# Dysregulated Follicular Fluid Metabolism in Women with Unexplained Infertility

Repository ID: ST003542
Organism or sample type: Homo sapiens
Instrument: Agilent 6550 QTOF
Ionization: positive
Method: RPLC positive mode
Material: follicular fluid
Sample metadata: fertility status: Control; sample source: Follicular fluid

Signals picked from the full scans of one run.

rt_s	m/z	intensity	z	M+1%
83	291.068	7.8e3	1	15
83	147.074	7.3e3	1	15
83	150.056	6.6e3	-	-
83	208.115	5.5e3	-	-
83	271.111	5.4e3	1	31
83	321.127	4.9e3	-	-
83	110.069	4.7e3	-	-
83	144.990	4.3e3	-	-
83	262.125	3.4e3	-	-
83	150.110	3.2e3	-	-
83	126.994	3.1e3	-	-
83	218.110	3.0e3	-	-
83	320.094	3.0e3	-	-
83	232.041	3.0e3	-	-
83	319.071	2.9e3	-	-
83	265.031	2.7e3	-	-
83	214.052	2.4e3	-	-
83	243.074	2.3e3	-	-
83	117.137	2.2e3	-	-
83	337.121	2.0e3	-	-
83	350.116	1.9e3	-	-
83	119.015	1.7e3	-	-
83	367.144	1.6e3	-	-
83	253.056	1.5e3	-	-
83	307.016	1.5e3	-	-
83	307.042	1.1e3	-	-
83	352.160	1.0e3	-	-
83	236.113	8.9e2	-	-
86	160.094	3.7e4	1	12
86	205.094	3.0e4	1	15
86	204.134	2.6e4	-	-
86	118.063	2.4e4	-	-
86	269.086	2.2e4	1	19
86	153.064	2.2e4	-	-
86	123.053	2.2e4	-	-
86	164.918	1.9e4	-	-
86	144.078	1.8e4	-	-
86	275.029	1.6e4	1	12
86	157.081	1.5e4	-	-
86	170.089	1.4e4	-	-
86	143.116	1.2e4	-	-
86	160.131	1.1e4	-	-
86	104.069	1.0e4	-	-
86	257.096	9.6e3	1	12
86	131.025	8.9e3	-	-
86	130.048	8.6e3	-	-
86	104.015	8.0e3	-	-
86	156.075	7.2e3	-	-
86	222.109	6.7e3	-	-
86	121.038	6.6e3	-	-
86	124.085	6.4e3	-	-
86	102.046	6.4e3	-	-
86	184.093	6.4e3	-	-
86	202.044	6.1e3	-	-
86	131.047	6.0e3	-	-
86	183.097	5.9e3	-	-
86	136.072	5.8e3	-	-
86	221.092	5.7e3	-	-
86	149.058	5.5e3	-	-
86	133.030	5.5e3	-	-
86	192.065	5.0e3	-	-
86	294.150	5.0e3	-	-
86	287.096	4.5e3	-	-
86	347.188	4.3e3	-	-
86	148.094	4.2e3	-	-
86	119.070	3.8e3	-	-
86	155.995	3.5e3	-	-
86	171.096	3.3e3	-	-
86	139.049	3.1e3	-	-
86	213.107	2.9e3	-	-
86	193.081	2.9e3	-	-
86	279.151	2.8e3	-	-
86	171.061	2.5e3	-	-
86	180.892	2.3e3	-	-
86	197.081	2.3e3	-	-
86	310.126	2.2e3	-	-
86	145.003	2.1e3	-	-
86	230.135	2.0e3	-	-
86	219.132	1.9e3	-	-
86	161.131	1.8e3	-	-
86	124.052	1.7e3	-	-
86	335.187	1.6e3	-	-
86	197.032	1.6e3	-	-
86	181.008	1.5e3	-	-
86	140.105	1.4e3	-	-
86	285.129	1.2e3	-	-
86	289.100	1.2e3	-	-
86	273.030	1.2e3	-	-
86	313.158	1.0e3	-	-
86	147.112	1.0e3	-	-
86	297.128	8.2e2	-	-
90	157.131	2.5e4	-	-
90	139.071	2.3e4	-	-
90	169.117	1.9e4	-	-
90	146.058	1.8e4	-	-
90	188.137	1.5e4	-	-
90	159.089	1.3e4	-	-
90	158.062	9.4e3	-	-
90	201.040	8.7e3	-	-
90	135.046	8.6e3	-	-
